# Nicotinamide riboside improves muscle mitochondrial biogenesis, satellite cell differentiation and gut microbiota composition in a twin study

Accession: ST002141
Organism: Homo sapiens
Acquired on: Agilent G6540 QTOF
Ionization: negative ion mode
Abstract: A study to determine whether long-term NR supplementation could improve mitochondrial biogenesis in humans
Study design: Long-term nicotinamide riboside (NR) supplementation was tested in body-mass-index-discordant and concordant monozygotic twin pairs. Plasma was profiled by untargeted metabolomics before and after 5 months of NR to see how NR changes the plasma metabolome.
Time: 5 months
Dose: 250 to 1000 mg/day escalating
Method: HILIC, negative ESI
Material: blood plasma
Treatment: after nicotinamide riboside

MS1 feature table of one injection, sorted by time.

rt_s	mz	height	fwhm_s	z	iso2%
213	487.002	1.1e3	12	-	-
213	504.995	1.0e3	16	-	-
213	664.993	9.8e2	6	-	-
213	322.996	9.8e2	10	-	-
213	715.006	8.6e2	17	-	-
213	657.000	8.6e2	29	-	-
213	753.011	8.3e2	6	-	-
213	336.991	1.1e3	13	-	-
213	566.995	1.1e3	11	-	-
213	644.996	1.0e3	19	-	-
213	332.994	9.6e2	5	-	-
213	526.996	8.2e2	16	-	-
213	596.996	8.0e2	7	-	-
213	259.001	7.7e2	15	-	-
214	554.994	1.1e3	16	-	-
214	484.994	1.0e3	19	-	-
214	548.995	1.0e3	7	-	-
214	494.992	9.5e2	4	-	-
214	640.993	9.2e2	9	-	-
214	647.001	8.7e2	16	-	-
214	969.007	7.6e2	22	-	-
215	500.995	1.1e3	20	-	-
215	482.993	1.1e3	13	-	-
215	340.998	1.1e3	13	-	-
215	481.004	1.0e3	4	-	-
215	432.995	9.9e2	17	-	-
215	730.999	9.6e2	39	-	-
215	744.998	9.6e2	4	-	-
215	342.985	8.9e2	6	-	-
215	278.990	8.9e2	9	-	-
215	701.003	8.7e2	27	-	-
215	474.991	8.7e2	11	-	-
215	546.995	8.5e2	10	-	-
215	124.991	1.1e3	4	-	-
215	130.993	8.9e2	7	-	-
215	312.990	7.9e2	6	-	-
215	767.011	7.7e2	9	-	-
216	314.989	1.0e3	10	-	-
216	564.999	1.0e3	15	-	-
216	439.000	9.5e2	9	-	-
216	831.007	8.8e2	48	-	-
216	632.995	8.5e2	17	-	-
216	118.993	8.3e2	21	-	-
216	344.985	1.1e3	7	-	-
216	569.004	1.1e3	9	-	-
216	574.995	1.0e3	12	-	-
217	334.994	1.2e3	9	-	-
217	498.999	1.1e3	17	-	-
217	262.995	9.7e2	24	-	-
217	590.994	9.6e2	33	-	-
217	292.987	9.6e2	7	-	-
217	624.998	9.1e2	17	-	-
217	394.995	8.0e2	4	-	-
217	665.004	7.9e2	7	-	-
218	627.001	1.0e3	23	-	-
218	731.008	9.8e2	20	-	-
218	650.997	9.0e2	10	-	-
218	727.001	8.6e2	13	-	-
218	524.996	8.6e2	12	-	-
218	360.993	1.2e3	16	-	-
218	605.001	1.2e3	31	-	-
218	474.996	1.0e3	34	-	-
218	614.997	1.0e3	23	-	-
218	492.991	9.4e2	15	-	-
218	669.012	8.1e2	5	-	-
218	760.997	7.9e2	8	-	-
219	555.000	1.2e3	36	-	-
219	226.995	1.1e3	22	-	-
219	296.998	1.1e3	21	-	-
219	450.995	1.1e3	27	-	-
219	629.003	1.0e3	15	-	-
219	594.997	9.9e2	37	-	-
219	532.998	9.7e2	11	-	-
219	423.000	9.7e2	15	-	-
219	307.000	9.7e2	12	-	-
219	596.997	9.6e2	7	-	-
219	652.998	8.9e2	10	-	-
219	430.999	8.5e2	10	-	-
220	630.999	1.0e3	43	-	-
220	693.000	9.5e2	41	-	-
220	613.000	8.7e2	7	-	-
220	428.991	8.6e2	3	-	-
220	280.987	8.1e2	18	-	-
220	691.000	7.9e2	16	-	-
221	324.991	1.1e3	6	-	-
221	556.997	1.1e3	21	-	-
221	682.990	8.4e2	5	-	-
221	494.994	8.3e2	7	-	-
221	366.991	8.2e2	8	-	-
221	681.001	7.9e2	9	-	-
221	498.991	7.8e2	2	-	-
221	514.998	1.1e3	32	-	-
221	520.997	9.8e2	21	-	-
221	370.993	9.7e2	7	-	-
221	426.991	9.5e2	7	-	-
221	338.999	9.1e2	6	-	-
221	404.999	8.7e2	4	-	-
221	304.997	8.7e2	6	-	-
221	354.992	8.4e2	6	-	-
221	542.998	8.2e2	10	-	-
221	769.005	8.1e2	13	-	-
222	733.004	8.6e2	42	-	-
222	808.998	8.5e2	10	-	-
222	737.006	8.1e2	13	-	-
222	734.993	7.9e2	12	-	-
222	380.996	7.9e2	14	-	-
222	382.995	1.1e3	21	-	-
222	640.999	9.2e2	25	-	-
222	346.992	8.7e2	6	-	-
222	568.996	8.4e2	9	-	-
222	316.995	8.1e2	4	-	-
222	567.001	8.0e2	4	-	-
222	837.005	7.8e2	35	-	-
223	505.001	1.1e3	7	-	-
223	113.989	9.3e2	5	-	-
223	312.991	9.2e2	26	-	-
223	675.003	8.4e2	24	-	-
224	420.997	1.1e3	14	-	-
224	316.991	1.1e3	12	-	-
224	527.003	1.0e3	9	-	-
224	186.104	1.0e3	36	-	-
224	396.990	1.0e3	9	-	-
224	780.996	8.7e2	10	-	-
224	744.997	8.7e2	4	-	-
224	743.010	8.2e2	4	-	-
224	286.985	7.8e2	10	-	-
224	384.994	1.2e3	12	-	-
224	378.994	1.0e3	36	-	-
224	668.999	8.0e2	5	-	-
225	332.996	9.5e2	18	-	-
225	735.003	8.5e2	50	-	-
225	816.998	8.2e2	28	-	-
226	368.992	1.1e3	17	-	-
226	629.006	9.5e2	2	-	-
226	667.002	8.7e2	25	-	-
226	695.002	8.0e2	10	-	-
226	637.003	1.1e3	35	-	-
226	446.992	9.2e2	19	-	-
226	342.994	9.0e2	4	-	-
226	539.000	8.6e2	15	-	-
226	833.002	8.4e2	12	-	-
226	763.004	7.9e2	28	-	-
226	613.000	7.6e2	4	-	-
227	607.000	1.0e3	31	-	-
227	579.000	1.0e3	35	-	-
227	587.001	1.0e3	37	-	-
227	679.004	9.5e2	24	-	-
227	757.003	8.1e2	22	-	-
227	448.994	9.3e2	16	-	-
227	180.990	7.9e2	39	-	-
228	542.998	1.1e3	9	-	-
228	598.998	1.1e3	10	-	-
228	405.002	1.0e3	6	-	-
228	682.997	9.7e2	14	-	-
228	544.992	8.7e2	16	-	-
228	661.000	8.4e2	33	-	-
228	362.989	7.7e2	10	-	-
229	535.001	1.1e3	30	-	-
229	570.996	9.6e2	20	-	-
229	454.996	9.3e2	7	-	-
229	659.004	9.3e2	23	-	-
229	548.992	8.8e2	7	-	-
229	636.994	8.8e2	5	-	-
229	561.002	8.0e2	5	-	-
229	760.997	7.7e2	9	-	-
229	476.999	1.0e3	19	-	-
229	547.001	1.0e3	9	-	-
229	346.994	9.0e2	9	-	-
229	236.982	8.5e2	28	-	-
230	486.996	1.1e3	13	-	-
230	338.995	1.1e3	12	-	-
230	588.997	9.8e2	31	-	-
230	228.991	9.4e2	51	-	-
230	647.002	1.2e3	46	-	-
230	394.991	1.2e3	13	-	-
230	456.998	1.0e3	13	-	-
230	566.994	9.6e2	12	-	-
230	550.992	8.1e2	6	-	-
230	671.001	7.9e2	22	-	-
230	783.008	7.7e2	17	-	-
231	396.996	1.2e3	4	-	-
231	430.996	9.6e2	20	-	-
231	334.996	9.1e2	6	-	-
231	292.986	8.3e2	6	-	-
231	685.002	7.7e2	26	-	-
232	655.000	1.0e3	28	-	-
232	582.993	1.0e3	9	-	-
232	262.992	8.8e2	17	-	-
232	1033.992	8.3e2	64	1	-
232	771.010	7.8e2	12	-	-
232	833.011	7.7e2	10	-	-
232	562.998	1.0e3	13	-	-
232	422.995	1.0e3	7	-	-
232	388.994	9.9e2	7	-	-
232	703.001	9.0e2	26	-	-
232	432.999	8.6e2	4	-	-
232	714.990	7.7e2	6	-	-
233	506.993	1.1e3	8	-	-
233	322.994	1.1e3	10	-	-
233	386.994	9.5e2	13	-	-
233	823.006	8.5e2	16	-	-
233	320.999	8.1e2	16	-	-
233	622.996	7.9e2	8	-	-
233	458.993	1.1e3	10	-	-
233	516.997	1.0e3	28	-	-
233	412.996	9.8e2	24	-	-
233	494.991	9.6e2	16	-	-
233	761.005	8.3e2	4	-	-
233	788.998	7.7e2	16	-	-
234	488.996	1.2e3	59	-	-
234	537.000	1.0e3	20	-	-
234	739.002	9.4e2	15	-	-
234	442.994	9.1e2	37	-	-
234	534.991	8.5e2	7	-	-
234	286.991	8.2e2	6	-	-
234	304.989	8.0e2	5	-	-
235	712.994	8.8e2	17	-	-
235	292.989	8.5e2	6	-	-
235	259.001	1.1e3	15	-	-
235	484.996	1.1e3	15	-	-
235	456.991	1.0e3	20	-	-
235	581.004	9.9e2	12	-	-
235	432.992	9.5e2	6	-	-
235	711.004	8.4e2	39	-	-
236	502.997	1.2e3	28	-	-
236	638.995	9.8e2	42	-	-
236	540.994	9.7e2	46	-	-
236	336.989	9.6e2	4	-	-
236	466.994	9.6e2	11	-	-
236	538.994	8.7e2	6	-	-
236	881.019	8.2e2	9	-	-
236	723.012	7.9e2	5	-	-
237	452.996	1.0e3	55	-	-
237	634.999	9.9e2	2	-	-
237	560.995	9.5e2	5	-	-
237	597.007	9.4e2	5	-	-
237	605.003	8.5e2	4	-	-
237	542.988	8.3e2	4	-	-
237	529.002	8.3e2	12	-	-
237	602.993	8.1e2	5	-	-
237	328.991	8.1e2	13	-	-
237	536.993	1.1e3	3	-	-
237	546.996	1.1e3	9	-	-
237	388.996	1.0e3	10	-	-
237	402.993	9.4e2	7	-	-
237	354.994	8.8e2	8	-	-
237	476.989	8.2e2	9	-	-
237	773.003	7.7e2	18	-	-
238	610.997	8.5e2	30	-	-
238	316.988	8.4e2	6	-	-
238	404.995	9.4e2	23	-	-
238	113.989	9.1e2	9	-	-
238	538.986	8.2e2	4	-	-
239	470.993	1.2e3	9	-	-
239	372.992	1.1e3	4	-	-
239	584.997	1.0e3	53	-	-
239	787.003	9.8e2	33	-	-
239	796.997	9.2e2	7	-	-
239	644.995	8.9e2	4	-	-
239	664.999	8.4e2	20	-	-
239	569.001	7.7e2	18	-	-
240	396.994	1.0e3	28	-	-
240	537.001	9.8e2	29	-	-
240	414.998	9.5e2	17	-	-
240	436.992	9.0e2	13	-	-
240	602.998	8.8e2	17	-	-
240	608.996	7.9e2	23	-	-
240	579.003	7.7e2	5	-	-
240	300.993	1.2e3	37	-	-
240	446.993	1.0e3	21	-	-
240	580.998	1.0e3	33	-	-
240	514.999	9.7e2	32	-	-
240	784.999	8.4e2	10	-	-
240	813.006	8.4e2	39	-	-
240	274.994	7.7e2	11	-	-
241	384.996	1.1e3	7	-	-
241	619.002	1.1e3	24	-	-
241	478.996	1.1e3	35	-	-
241	392.987	1.1e3	10	-	-
241	553.000	1.0e3	39	-	-
241	296.996	9.4e2	7	-	-
241	765.005	8.8e2	12	-	-
241	953.014	8.8e2	20	-	-
241	588.990	8.8e2	4	-	-
241	727.004	8.2e2	35	-	-
241	837.002	8.2e2	26	-	-
241	541.000	8.1e2	12	-	-
241	613.004	1.2e3	10	-	-
241	677.003	1.1e3	8	-	-
241	639.006	1.0e3	9	-	-
241	749.004	9.9e2	19	-	-
241	386.991	9.7e2	8	-	-
241	424.987	8.8e2	12	-	-
241	767.006	7.7e2	13	-	-
242	505.000	1.0e3	37	-	-
242	629.001	9.9e2	18	-	-
242	520.998	9.8e2	31	-	-
242	484.990	9.6e2	7	-	-
242	378.998	9.1e2	18	-	-
242	747.002	8.4e2	34	-	-
242	743.008	8.1e2	21	-	-
242	346.993	7.7e2	6	-	-
243	426.988	1.1e3	13	-	-
243	458.994	1.1e3	24	-	-
243	687.004	1.0e3	20	-	-
243	587.004	1.0e3	15	-	-
243	338.992	9.9e2	11	-	-
243	577.006	9.2e2	7	-	-
243	683.006	8.8e2	15	-	-
243	697.004	8.5e2	21	-	-
243	791.005	7.7e2	18	-	-
243	400.993	1.1e3	40	-	-
243	306.998	1.1e3	8	-	-
243	438.995	1.1e3	46	-	-
243	480.998	1.1e3	17	-	-
243	643.000	9.6e2	51	-	-
243	681.003	9.5e2	30	-	-
243	794.999	8.6e2	43	-	-
243	660.997	8.2e2	3	-	-
243	688.997	8.1e2	29	-	-
243	428.997	8.1e2	39	-	-
243	803.009	7.8e2	16	-	-
244	164.072	1.1e3	6	-	-
244	663.001	9.9e2	24	-	-
244	526.996	9.9e2	39	-	-
244	578.991	9.1e2	10	-	-
244	588.999	8.9e2	4	-	-
244	739.004	8.0e2	5	-	-
244	582.991	7.8e2	6	-	-
244	444.991	9.3e2	17	-	-
244	542.997	9.0e2	17	-	-
244	511.005	8.4e2	7	-	-
244	670.990	7.9e2	6	-	-
245	372.998	9.9e2	4	-	-
245	714.992	7.9e2	10	-	-
245	859.007	7.9e2	18	-	-
245	768.999	7.6e2	8	-	-
246	384.992	1.0e3	4	-	-
246	532.997	1.0e3	34	-	-
246	292.987	8.0e2	25	-	-
246	841.004	7.9e2	42	-	-
246	567.000	1.1e3	21	-	-
246	250.995	9.6e2	9	-	-
246	494.987	9.5e2	7	-	-
246	470.997	9.4e2	17	-	-
246	118.992	8.3e2	28	-	-
247	352.993	9.3e2	32	-	-
247	462.996	9.3e2	10	-	-
247	410.998	8.7e2	22	-	-
248	318.987	1.2e3	7	-	-
248	450.994	1.1e3	37	-	-
248	657.000	1.0e3	32	-	-
248	596.999	9.5e2	35	-	-
248	575.000	8.7e2	10	-	-
248	720.999	8.5e2	16	-	-
248	291.007	8.1e2	4	-	-
248	590.994	1.2e3	20	1	-
248	544.990	9.6e2	11	-	-
248	341.002	9.4e2	5	-	-
248	506.989	9.2e2	2	-	-
248	379.003	9.1e2	5	-	-
248	636.998	9.0e2	28	-	-
248	763.007	8.3e2	4	-	-
249	611.000	1.1e3	13	-	-
249	534.999	1.1e3	10	-	-
249	288.993	1.1e3	16	-	-
249	570.996	9.9e2	24	-	-
249	476.995	9.8e2	9	-	-
249	512.998	9.5e2	31	-	-
249	613.002	9.5e2	15	-	-
249	346.997	9.1e2	10	-	-
249	352.988	9.0e2	12	-	-
249	296.997	9.0e2	20	-	-
249	665.002	8.7e2	13	-	-
249	696.999	8.5e2	9	-	-
249	666.999	8.4e2	12	-	-
249	861.003	8.3e2	12	-	-
249	821.007	8.3e2	24	-	-
249	559.006	8.3e2	4	-	-
249	380.993	8.1e2	21	-	-
249	827.002	7.9e2	22	-	-
249	764.997	7.7e2	12	-	-
249	555.000	1.1e3	28	-	-
249	510.998	1.0e3	12	-	-
249	605.001	1.0e3	35	-	-
249	448.997	1.0e3	17	-	-
249	468.995	9.6e2	32	-	-
249	594.988	9.4e2	7	-	-
249	484.995	9.4e2	12	-	-
249	549.006	9.3e2	7	-	-
249	340.995	9.3e2	15	-	-
249	652.998	8.5e2	51	-	-
249	796.998	8.2e2	12	-	-
249	839.008	8.0e2	5	-	-
249	807.006	7.8e2	19	-	-
249	865.008	7.7e2	39	-	-
250	547.002	9.9e2	11	-	-
250	598.998	9.5e2	34	-	-
250	614.999	9.5e2	10	-	-
250	412.995	9.2e2	9	-	-
